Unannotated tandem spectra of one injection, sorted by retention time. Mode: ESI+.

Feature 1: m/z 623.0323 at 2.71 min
m/z Intensity
623.0325 1.00
540.0067 0.95
477.9895 0.37
558.0167 0.30
475.9937 0.18
393.9705 0.18
455.9879 0.16
413.9768 0.12
541.0078 0.11
415.9724 0.11
331.9558 0.09
351.9594 0.07
457.9837 0.06
289.9447 0.05
291.9384 0.04
478.9902 0.04
353.9557 0.04
559.0223 0.04

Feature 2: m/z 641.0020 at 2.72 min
m/z Intensity
602.0237 1.00
603.0299 0.22
582.0135 0.10
540.0064 0.09
538.0135 0.07
518.0157 0.06
329.0302 0.06
455.9895 0.06
374.0675 0.06
622.0147 0.05
305.0223 0.05
619.9662 0.05

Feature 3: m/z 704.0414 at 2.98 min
m/z Intensity
644.0099 1.00
645.0183 0.20
602.0140 0.10
582.0250 0.08
224.0879 0.05
611.0981 0.05

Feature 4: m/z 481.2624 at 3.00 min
m/z Intensity
481.2627 1.00
184.0737 0.20
124.9995 0.02
330.9218 0.02

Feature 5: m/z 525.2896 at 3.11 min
m/z Intensity
525.2848 1.00
184.0780 0.12
495.9700 0.05
337.9698 0.04
401.8944 0.04
422.0284 0.04

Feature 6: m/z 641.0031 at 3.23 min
m/z Intensity
602.0214 1.00
641.0094 0.22
603.0174 0.08
582.0243 0.08
637.9827 0.06
622.0172 0.06
455.9913 0.05
580.9329 0.05
538.0161 0.04
184.0702 0.04
489.0563 0.04
581.9823 0.04
518.0070 0.04
540.9820 0.04
371.9579 0.04

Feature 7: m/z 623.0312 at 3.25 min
m/z Intensity
623.0306 1.00
540.0052 0.93
477.9891 0.34
558.0151 0.27
475.9934 0.19
393.9697 0.19
455.9871 0.19
415.9718 0.12
413.9759 0.12
541.0092 0.12
331.9521 0.10
351.9583 0.09
289.9439 0.06
457.9845 0.06
287.9463 0.05
353.9563 0.04
478.9855 0.04
333.9481 0.04

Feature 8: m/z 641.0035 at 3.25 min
m/z Intensity
602.0217 1.00
640.9993 0.24
603.0273 0.23
455.9868 0.11
582.0173 0.08
604.0152 0.07
184.0803 0.07
232.0697 0.06
541.9948 0.06
556.7006 0.06
619.4583 0.05
622.0279 0.05
310.0405 0.05
533.7181 0.05
461.7853 0.05

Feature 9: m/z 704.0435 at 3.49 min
m/z Intensity
644.0129 1.00
602.0227 0.17
645.0126 0.16
558.1418 0.08
576.2538 0.07
646.0262 0.07
581.9969 0.05

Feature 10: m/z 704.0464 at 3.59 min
m/z Intensity
644.0143 1.00
602.0155 0.12
645.0190 0.11
184.0689 0.11
622.0238 0.06
424.2127 0.05

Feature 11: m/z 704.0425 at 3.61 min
m/z Intensity
644.0123 1.00
602.0298 0.13
645.0211 0.12
599.0195 0.05
281.1691 0.05
622.0451 0.04

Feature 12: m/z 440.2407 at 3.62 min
m/z Intensity
184.0739 1.00
104.1090 0.24
440.2427 0.11
185.0746 0.08
125.0023 0.08
166.0385 0.06
151.0917 0.06
376.0085 0.05
422.2226 0.05
159.1150 0.05
319.1187 0.05
143.9844 0.05
335.0379 0.05

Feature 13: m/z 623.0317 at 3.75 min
m/z Intensity
623.0307 1.00
540.0051 0.95
477.9878 0.35
558.0151 0.31
475.9921 0.21
393.9696 0.20
455.9869 0.20
413.9765 0.15
415.9724 0.13
541.0083 0.11
331.9535 0.10
351.9581 0.07
457.9841 0.06
289.9425 0.06
478.9862 0.05
353.9532 0.05
559.0188 0.04
287.9469 0.04

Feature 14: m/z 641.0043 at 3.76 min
m/z Intensity
602.0229 1.00
184.0720 0.34
572.2661 0.17
641.0007 0.16
603.0215 0.13
554.2383 0.12
594.2427 0.11
525.2278 0.10
518.0031 0.10
574.2534 0.09
573.1527 0.08
582.0195 0.08
573.2680 0.08
555.2665 0.08
504.2255 0.08
592.1968 0.08
319.0745 0.07

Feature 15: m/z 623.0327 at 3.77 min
m/z Intensity
623.0324 1.00
540.0065 0.90
477.9896 0.36
558.0165 0.30
475.9949 0.22
393.9712 0.19
455.9882 0.18
413.9770 0.14
415.9735 0.12
541.0109 0.10
331.9539 0.10
351.9604 0.08
289.9424 0.06
457.9829 0.06
373.9642 0.05
478.9899 0.05
353.9566 0.04
269.9363 0.04

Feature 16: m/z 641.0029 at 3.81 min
m/z Intensity
602.0244 1.00
184.0710 0.20
542.2617 0.19
603.0175 0.11
640.9933 0.11
540.0098 0.09
604.0298 0.09
638.9958 0.08
351.1151 0.08
232.0343 0.07
229.0986 0.07
622.0298 0.07
582.0352 0.07
322.0611 0.07
327.1919 0.06
518.7867 0.06
558.2364 0.06
478.0013 0.06

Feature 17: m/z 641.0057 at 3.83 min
m/z Intensity
602.0192 1.00
184.0735 0.37
603.0194 0.12
582.0193 0.11
174.0951 0.09
540.0175 0.09
637.9625 0.09
158.1111 0.08
542.2638 0.07
568.2395 0.07
520.0009 0.07
603.2236 0.07
622.0266 0.07
489.2315 0.06
556.9422 0.06
552.2375 0.06
314.1903 0.06
458.9965 0.06

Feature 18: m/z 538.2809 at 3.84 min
m/z Intensity
148.0028 1.00
184.0741 0.97
484.2458 0.29
502.2540 0.11
485.2519 0.10
255.2103 0.08
394.2709 0.07
359.2270 0.06
276.9238 0.06
392.0475 0.06
520.2839 0.06
125.1100 0.05
150.1469 0.05
393.2455 0.05
149.9977 0.05
185.0741 0.05
321.0079 0.05
377.2403 0.05

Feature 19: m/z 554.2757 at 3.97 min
m/z Intensity
552.2318 1.00
148.0038 0.89
500.2448 0.79
536.2627 0.62
518.2529 0.58
184.0716 0.42
554.2700 0.36
501.2479 0.33
534.2189 0.19
411.2441 0.16
412.2550 0.15
537.2712 0.12
534.2509 0.11
519.2605 0.11
347.2403 0.10
493.2198 0.10
185.0744 0.09
150.0016 0.09

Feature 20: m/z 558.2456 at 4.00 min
m/z Intensity
558.2466 1.00
184.0710 0.08
148.0028 0.04
233.0895 0.04
242.1160 0.03
341.2545 0.03
160.1204 0.03
120.0927 0.03
271.0421 0.03
497.1973 0.03
213.0842 0.03
556.2380 0.03

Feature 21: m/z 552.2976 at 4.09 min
m/z Intensity
184.0722 1.00
411.2504 0.85
429.2597 0.62
148.0045 0.57
500.2416 0.33
518.2532 0.15
482.2342 0.15
393.2404 0.13
536.2606 0.13
536.2927 0.13
104.1044 0.10
395.2762 0.09
430.2834 0.09
412.2507 0.08
534.2347 0.08
520.3206 0.07
475.3468 0.06
483.2342 0.06

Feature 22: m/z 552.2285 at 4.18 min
m/z Intensity
552.2331 1.00
534.2197 0.27
184.0731 0.26
518.2581 0.09
139.0768 0.08
516.2005 0.08
536.2221 0.08
148.0020 0.07
411.2441 0.07
502.2465 0.07
455.3160 0.07
126.0223 0.07
104.1036 0.07
393.2583 0.06
378.2409 0.06
473.3134 0.06
484.2429 0.06
135.0069 0.05

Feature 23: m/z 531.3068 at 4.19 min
m/z Intensity
462.2683 1.00
337.2560 0.59
463.2676 0.21
227.1441 0.20
213.1664 0.16
480.2814 0.14
319.2444 0.12
208.0624 0.11
460.2509 0.11
211.1480 0.09
335.2365 0.09
338.2563 0.08
253.1974 0.07
126.0228 0.07
229.1573 0.07
209.1295 0.07
481.2807 0.07
197.1315 0.07

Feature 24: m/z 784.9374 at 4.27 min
m/z Intensity
538.2792 1.00
462.2651 0.86
516.2968 0.39
539.2820 0.32
337.2524 0.27
498.2861 0.20
520.2688 0.20
463.2695 0.19
208.0621 0.17
464.2690 0.15
517.3021 0.15
480.2698 0.13
148.0035 0.12
413.2627 0.11
431.2774 0.10
502.2530 0.10
499.2897 0.09
540.2758 0.09

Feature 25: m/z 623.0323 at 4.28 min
m/z Intensity
623.0317 1.00
540.0062 0.92
477.9892 0.36
558.0157 0.32
475.9935 0.21
393.9708 0.21
455.9867 0.18
413.9776 0.14
415.9729 0.12
541.0086 0.11
331.9541 0.10
351.9597 0.07
289.9437 0.06
457.9841 0.05
353.9558 0.05
373.9644 0.05
478.9885 0.04
291.9377 0.04

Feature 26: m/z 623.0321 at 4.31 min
m/z Intensity
623.0317 1.00
540.0058 0.97
477.9891 0.36
558.0170 0.32
393.9709 0.21
475.9948 0.21
455.9886 0.20
413.9774 0.14
415.9733 0.14
331.9526 0.12
541.0108 0.11
351.9607 0.08
457.9839 0.07
289.9432 0.05
287.9458 0.05
353.9564 0.05
329.9599 0.04
333.9510 0.04

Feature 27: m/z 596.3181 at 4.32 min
m/z Intensity
471.3075 1.00
184.0739 0.43
472.3135 0.26
554.2513 0.09
473.3185 0.08
104.1054 0.05
572.2516 0.05
453.2999 0.05
542.2894 0.05
560.2635 0.04
536.2620 0.04
578.2797 0.04
537.2355 0.03
573.2703 0.03
525.2864 0.03
524.2897 0.03
567.3130 0.02
566.3119 0.02

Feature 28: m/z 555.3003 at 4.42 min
m/z Intensity
267.1759 1.00
393.2780 0.91
518.2943 0.75
475.3371 0.59
500.2788 0.42
375.2666 0.42
241.1928 0.40
184.0744 0.34
249.1643 0.32
268.1769 0.32
209.1316 0.28
143.0844 0.27
250.1101 0.26
519.2974 0.25
394.2783 0.25
476.3456 0.23
365.2855 0.23
457.3293 0.22

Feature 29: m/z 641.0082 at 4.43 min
m/z Intensity
602.0261 1.00
184.0762 0.23
603.0281 0.16
542.2466 0.16
104.1056 0.14
641.0062 0.14
540.0065 0.13
554.2526 0.12
598.2759 0.11
538.0192 0.10
622.0250 0.09
487.2948 0.09
625.4048 0.09
611.2203 0.09
464.2897 0.08
637.9742 0.08
594.2183 0.08
412.2602 0.07

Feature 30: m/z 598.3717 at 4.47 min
m/z Intensity
184.0736 1.00
185.0769 0.07
104.1084 0.07
542.2959 0.06
148.0052 0.04
124.9985 0.03
466.2558 0.03
595.2844 0.02
560.3124 0.02
598.3724 0.02
543.2987 0.02
596.2798 0.02
504.2602 0.02
594.2643 0.01
163.1135 0.01
516.3056 0.01

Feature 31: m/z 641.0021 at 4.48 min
m/z Intensity
602.0235 1.00
184.0727 0.56
641.0000 0.33
592.2646 0.22
210.9564 0.20
603.0175 0.19
558.2696 0.18
562.0008 0.18
240.1048 0.15
612.2795 0.15
467.2896 0.14
542.2777 0.14
580.1419 0.14
583.3162 0.14
598.2692 0.14

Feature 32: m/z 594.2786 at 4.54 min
m/z Intensity
594.2783 1.00
184.0731 0.30
576.2672 0.09
540.2753 0.07
542.2782 0.05
522.2579 0.05
148.0025 0.04
560.2991 0.03
415.2545 0.03
575.2610 0.03
577.2889 0.03
541.2858 0.03
558.2905 0.03
543.2948 0.02
319.2381 0.02
253.1924 0.02
204.0338 0.02
558.2628 0.02

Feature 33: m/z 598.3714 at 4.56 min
m/z Intensity
184.0735 1.00
538.2487 0.13
518.1970 0.07
536.2197 0.07
519.2143 0.06
595.2800 0.06
464.2886 0.06
537.2172 0.05
104.1045 0.05
126.0231 0.05
448.2444 0.04
542.2767 0.04
557.2537 0.04
185.0863 0.03
554.2160 0.03
555.2280 0.03
539.2562 0.03
594.2786 0.03

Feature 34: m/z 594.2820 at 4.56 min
m/z Intensity
184.0741 1.00
518.2057 0.68
536.2148 0.55
538.2486 0.31
594.2790 0.29
554.2273 0.24
537.2097 0.21
519.2043 0.17
148.0033 0.11
502.1736 0.10
520.1857 0.09
542.2978 0.09
535.1995 0.09
516.2084 0.08
539.2656 0.07
576.2567 0.07
104.1044 0.07
502.2932 0.07

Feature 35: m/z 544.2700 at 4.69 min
m/z Intensity
544.2682 1.00
208.0666 0.03
184.0773 0.03
518.2191 0.02
462.2646 0.02
538.2659 0.01
338.2594 0.01
337.2432 0.01
494.0008 0.01
135.1214 0.01
319.2413 0.01
234.0737 0.01
524.2286 0.01
148.0034 0.01

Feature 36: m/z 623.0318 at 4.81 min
m/z Intensity
540.0071 1.00
623.0328 0.98
477.9901 0.37
558.0182 0.32
475.9939 0.23
393.9709 0.22
455.9882 0.19
413.9776 0.15
415.9729 0.14
331.9547 0.12
541.0101 0.12
351.9611 0.08
289.9430 0.06
457.9844 0.06
353.9563 0.05
478.9893 0.05
373.9657 0.04
329.9586 0.04

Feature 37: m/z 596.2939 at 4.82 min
m/z Intensity
596.2916 1.00
578.2801 0.12
579.2847 0.03
184.0740 0.03
526.2935 0.02
580.2802 0.02
542.2668 0.02
560.2799 0.01
148.0050 0.01
558.2244 0.01
544.3013 0.01
594.2519 0.01
562.3154 0.01
581.2933 0.01
557.2288 0.01
561.2816 0.01
576.2443 0.01

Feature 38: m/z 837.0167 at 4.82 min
m/z Intensity
504.3164 1.00
522.3235 0.78
505.3168 0.35
540.3334 0.24
523.3276 0.21
506.3154 0.13
524.3212 0.09
541.3407 0.08
558.3462 0.07
559.3411 0.06
379.3047 0.05
580.3258 0.03
380.2949 0.03
507.3301 0.03
396.2274 0.03
525.3361 0.03
560.3504 0.02
184.0673 0.02

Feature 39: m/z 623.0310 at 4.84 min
m/z Intensity
623.0316 1.00
540.0049 0.94
477.9891 0.34
558.0159 0.33
475.9922 0.20
393.9702 0.18
455.9865 0.17
413.9757 0.13
415.9718 0.11
541.0076 0.11
331.9533 0.11
351.9596 0.08
457.9805 0.06
289.9432 0.06
269.9364 0.04
353.9554 0.04

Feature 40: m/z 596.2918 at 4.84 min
m/z Intensity
596.2925 1.00
578.2863 0.10
579.2838 0.06
184.0727 0.04
594.2750 0.03
560.2790 0.03
148.0058 0.02
542.2606 0.02
526.2960 0.02
580.2778 0.02
576.2644 0.01
561.2692 0.01
505.3097 0.01
562.3051 0.01
124.9993 0.01
563.3310 0.01
580.3348 0.01
115.0379 0.01

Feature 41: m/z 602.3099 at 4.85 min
m/z Intensity
602.3092 1.00
600.2940 0.09
184.0739 0.05
596.2897 0.04
148.0029 0.02
599.2902 0.01
564.3171 0.01
418.1667 0.01
323.1114 0.01
566.2802 0.01
217.0894 0.01
163.1214 0.01
379.3065 0.01
469.1526 0.01
121.1024 0.01
164.9267 0.01

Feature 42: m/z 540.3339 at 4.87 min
m/z Intensity
184.0737 1.00
504.3143 0.45
126.0226 0.32
253.1960 0.20
379.3033 0.18
161.1306 0.16
175.1475 0.15
159.1156 0.14
133.0987 0.13
502.2955 0.13
173.1309 0.12
171.1187 0.12
185.0779 0.12
255.2032 0.12
236.0582 0.12
215.1820 0.11
249.1623 0.11
211.1393 0.11

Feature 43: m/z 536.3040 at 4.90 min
m/z Intensity
184.0723 1.00
267.1737 0.21
393.2787 0.13
269.1870 0.11
518.2962 0.09
249.1643 0.09
143.0832 0.09
457.3235 0.08
185.0733 0.08
241.1914 0.08
465.2384 0.08
145.1035 0.07
126.0230 0.07
104.1054 0.07
125.0033 0.07
209.1397 0.07
185.1313 0.07
347.2745 0.06

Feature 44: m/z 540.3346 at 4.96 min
m/z Intensity
184.0715 1.00
379.2935 0.18
126.0246 0.15
397.3123 0.13
145.1002 0.12
504.3094 0.11
468.2284 0.11
269.1833 0.11
395.2934 0.10
211.1476 0.10
125.0009 0.09
398.3187 0.08
185.0730 0.07
250.1067 0.07
253.1924 0.07
337.2856 0.06
105.0706 0.06
297.2206 0.06

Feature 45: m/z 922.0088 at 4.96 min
m/z Intensity
472.3055 1.00
922.0159 0.34
473.3109 0.26
474.3091 0.07
414.3052 0.02
415.3049 0.02
432.3105 0.02
494.2964 0.02
185.0783 0.01
367.2401 0.01

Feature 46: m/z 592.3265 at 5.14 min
m/z Intensity
148.0034 1.00
524.2804 0.52
542.2900 0.37
525.2834 0.20
560.3022 0.12
399.2663 0.10
543.2952 0.09
398.2782 0.06
561.3004 0.05
544.2849 0.05
417.2738 0.05
150.0058 0.04
418.2737 0.03
149.0058 0.03
404.1815 0.03
526.2852 0.03
400.2670 0.03
184.0745 0.02

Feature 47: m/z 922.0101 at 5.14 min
m/z Intensity
922.0036 1.00
614.3134 0.11
615.3250 0.03
677.9716 0.03
104.1042 0.02
266.8859 0.02
599.2911 0.02
377.1635 0.02
293.8903 0.02

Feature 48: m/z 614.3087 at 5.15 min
m/z Intensity
614.3077 1.00
577.2467 0.02
365.3230 0.02
383.3298 0.01
184.0689 0.01
582.2808 0.01
285.1836 0.01
213.1687 0.01
367.2492 0.01
573.2487 0.01
250.1063 0.01
590.2365 0.01
378.0116 0.01
546.2535 0.01
209.1406 0.01
576.2473 0.01
223.2088 0.01
297.9630 0.01

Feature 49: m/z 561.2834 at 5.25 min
m/z Intensity
561.2830 1.00
142.9390 0.73
528.3080 0.11
526.2966 0.10
540.2640 0.09
148.0027 0.09
441.3327 0.08
144.9417 0.06
442.3408 0.04
137.1328 0.04
541.2691 0.04
522.2704 0.03
213.1624 0.03
459.3356 0.03
241.1928 0.03
302.1093 0.03
217.1516 0.02
457.2052 0.02

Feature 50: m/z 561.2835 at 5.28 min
m/z Intensity
528.3128 1.00
148.0047 0.65
561.2852 0.46
142.9399 0.40
529.3175 0.13
546.3186 0.11
506.3284 0.08
340.1614 0.04
441.3416 0.04
201.1610 0.04
381.3152 0.04
215.1751 0.04
121.1042 0.03
507.3305 0.03
144.9386 0.03
213.1644 0.03
540.2708 0.03
382.3094 0.03

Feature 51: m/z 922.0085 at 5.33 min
m/z Intensity
922.0073 1.00
437.1964 0.11
184.0723 0.05
438.1853 0.04
256.9654 0.03
505.1085 0.03
179.0118 0.03
789.9986 0.02
213.0153 0.02
252.9844 0.02

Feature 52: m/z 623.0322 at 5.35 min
m/z Intensity
623.0314 1.00
540.0062 0.90
477.9883 0.34
558.0168 0.30
393.9706 0.21
475.9941 0.19
455.9875 0.16
415.9732 0.13
541.0068 0.12
413.9773 0.11
331.9543 0.09
351.9596 0.07
457.9839 0.06
289.9440 0.06
353.9537 0.04
478.9874 0.04
333.9505 0.04
291.9364 0.04

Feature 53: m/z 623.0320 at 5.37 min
m/z Intensity
623.0328 1.00
540.0069 0.96
477.9911 0.38
558.0172 0.31
475.9939 0.22
393.9711 0.20
455.9887 0.18
415.9737 0.14
413.9772 0.12
541.0104 0.11
331.9539 0.11
351.9602 0.08
289.9425 0.06
457.9829 0.05
478.9872 0.05
329.9586 0.04
373.9632 0.04
333.9517 0.04

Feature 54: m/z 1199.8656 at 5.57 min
m/z Intensity
415.2809 1.00
416.2841 0.26
807.5726 0.19
433.2914 0.18
808.5778 0.10
434.2946 0.05
417.2866 0.03
809.5792 0.02

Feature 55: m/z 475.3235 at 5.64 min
m/z Intensity
475.3248 1.00
184.0732 0.10
473.3273 0.05
263.0687 0.05
381.3116 0.04
405.1534 0.04
415.2852 0.04
99.9991 0.03
190.1689 0.03
246.9418 0.03
230.0927 0.03
247.1014 0.03
421.1347 0.03

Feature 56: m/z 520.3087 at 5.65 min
m/z Intensity
184.0763 1.00
395.3013 0.30
185.1310 0.16
323.1543 0.15
104.1114 0.14
107.0851 0.13
340.2835 0.13
367.2981 0.13
230.9095 0.12
332.2351 0.12
259.2089 0.11
185.0753 0.11
434.0219 0.11
490.3051 0.11
499.2564 0.11
436.1560 0.11
517.3771 0.11
199.1486 0.10

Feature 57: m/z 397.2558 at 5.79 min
m/z Intensity
296.2945 1.00
133.9723 0.30
184.0707 0.22
151.9790 0.13
309.1740 0.12
353.9644 0.07
193.1193 0.06
247.9247 0.06
132.9785 0.06
239.2407 0.05
223.1363 0.05
137.0459 0.05
227.1611 0.05
229.9156 0.05
280.8657 0.05
98.1007 0.05
253.1928 0.05

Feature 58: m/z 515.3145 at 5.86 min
m/z Intensity
459.2475 1.00
104.1073 0.34
146.9806 0.17
313.2735 0.16
140.0678 0.06
466.3098 0.05
460.2536 0.05
126.0233 0.05
478.3268 0.04
323.2718 0.04
95.0869 0.04
314.2793 0.03
184.0746 0.03
341.2881 0.03
415.2173 0.02
318.1697 0.02
314.0716 0.02
302.1408 0.02

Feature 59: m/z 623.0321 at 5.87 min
m/z Intensity
623.0320 1.00
540.0057 1.00
477.9896 0.38
558.0159 0.36
475.9934 0.24
393.9705 0.20
455.9872 0.18
413.9758 0.13
541.0093 0.13
415.9723 0.12
331.9543 0.11
351.9595 0.08
289.9432 0.07
457.9844 0.06
559.0192 0.06
287.9488 0.05
353.9564 0.05
291.9383 0.05

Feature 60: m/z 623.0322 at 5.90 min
m/z Intensity
540.0060 1.00
623.0320 0.99
477.9892 0.35
558.0165 0.31
393.9704 0.21
475.9948 0.21
455.9876 0.19
413.9770 0.14
331.9527 0.13
415.9715 0.12
541.0113 0.12
351.9612 0.09
289.9425 0.06
457.9854 0.06
478.9893 0.05
287.9484 0.04
290.9280 0.04
373.9641 0.04

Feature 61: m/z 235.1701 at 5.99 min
m/z Intensity
235.1692 1.00
179.1071 0.92
180.1060 0.12
181.1081 0.05
219.1433 0.05
135.0806 0.04
105.0757 0.04
107.0495 0.03
174.1026 0.03
149.9300 0.03
123.0412 0.03
116.9878 0.03
135.1175 0.03
177.0055 0.02

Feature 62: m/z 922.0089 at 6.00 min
m/z Intensity
922.0120 1.00
184.0733 0.25
644.0110 0.09
104.1073 0.05
518.3211 0.05
485.2552 0.04
355.1427 0.04
589.3242 0.03
200.9501 0.03
677.9910 0.03
371.1628 0.03
700.5894 0.03

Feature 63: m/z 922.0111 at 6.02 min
m/z Intensity
922.0159 1.00
184.0721 0.17
644.0100 0.12
299.1617 0.05
259.0337 0.03
327.2053 0.03
677.9726 0.03
473.1206 0.02

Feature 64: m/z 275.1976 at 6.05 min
m/z Intensity
161.0967 1.00
179.1060 0.40
221.1172 0.35
165.0539 0.22
175.1124 0.21
203.1091 0.15
133.1023 0.14
137.0593 0.14
121.0626 0.11
162.0976 0.08
105.0674 0.07
193.1273 0.07
176.1115 0.07
145.1054 0.05
133.0633 0.05
233.0268 0.05
233.1361 0.05
124.0480 0.04

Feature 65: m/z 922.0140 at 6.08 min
m/z Intensity
922.0131 1.00
184.0737 0.24
299.1628 0.21
644.0258 0.08
300.1631 0.06
677.9832 0.02
253.0434 0.02
622.8246 0.02
462.2770 0.02

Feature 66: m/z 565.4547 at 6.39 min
m/z Intensity
359.2928 1.00
360.2970 0.27
149.1330 0.20
341.2816 0.19
195.1384 0.18
323.2715 0.18
163.1475 0.15
135.1178 0.14
263.2004 0.13
249.1846 0.12
209.1525 0.12
177.1649 0.12
181.1223 0.07
121.1020 0.07
109.1024 0.07
203.1772 0.06
245.2249 0.06
189.1646 0.06

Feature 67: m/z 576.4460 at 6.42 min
m/z Intensity
399.2864 1.00
359.2899 0.51
400.2902 0.34
360.2966 0.15
341.2849 0.14
184.0774 0.13
121.0982 0.13
263.1971 0.13
135.1191 0.13
381.2745 0.12
191.1775 0.11
209.1534 0.10
235.1665 0.09
167.1091 0.09
149.1295 0.09
249.1879 0.09
137.1290 0.08
195.1394 0.08

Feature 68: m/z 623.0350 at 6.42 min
m/z Intensity
540.0084 1.00
623.0331 0.93
477.9902 0.41
558.0153 0.34
475.9941 0.22
184.0736 0.22
393.9714 0.19
455.9892 0.19
413.9772 0.14
541.0093 0.13
415.9737 0.12
331.9546 0.11
351.9610 0.11
289.9416 0.07
457.9850 0.06
269.9381 0.05
125.9904 0.05
478.9910 0.05

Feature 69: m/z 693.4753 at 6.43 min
m/z Intensity
693.4719 1.00
184.0726 0.23
185.0678 0.01
185.0842 0.01
177.1081 0.01

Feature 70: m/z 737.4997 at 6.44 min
m/z Intensity
737.5025 1.00
184.0742 0.33
359.2949 0.03
360.3044 0.02
323.2699 0.01
95.0820 0.01
223.1646 0.01
209.1595 0.01
125.0053 0.01
395.2872 0.01
185.0787 0.01
177.1277 0.01
133.0920 0.01
115.9559 0.01
249.1855 0.01
525.0480 0.01
169.1175 0.01
341.2874 0.01

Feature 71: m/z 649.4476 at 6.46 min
m/z Intensity
649.4518 1.00
184.0737 0.16
185.0751 0.01

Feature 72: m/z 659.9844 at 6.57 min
m/z Intensity
184.0743 1.00
475.3365 0.48
146.9831 0.23
599.3325 0.22
478.3260 0.11
658.4097 0.09
454.3658 0.08
658.2833 0.08
185.0731 0.08
141.0876 0.07
343.2299 0.06
349.0593 0.06
362.2355 0.06
476.3387 0.05
136.0634 0.05
245.0401 0.05
243.0873 0.05
344.3218 0.05

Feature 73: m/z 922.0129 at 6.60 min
m/z Intensity
922.0127 1.00
184.0745 0.20
298.2436 0.04
490.2837 0.03
740.5571 0.03
297.2443 0.03
902.5235 0.03
453.1128 0.03
551.3773 0.03
129.0544 0.03
704.3922 0.03
580.3541 0.03
550.2707 0.03

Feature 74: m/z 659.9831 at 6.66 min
m/z Intensity
184.0741 1.00
479.3372 0.12
478.3362 0.11
245.0433 0.10
185.0763 0.06
146.9816 0.05
489.3743 0.05
173.1112 0.05
284.2709 0.04
585.3098 0.04

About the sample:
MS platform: maXis
Method: positive ESI, C18, maXis qTOF
Material: lithocholic acid standard
Run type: standard
Dataset: BileAcid - AnimalExtracts 88 positive
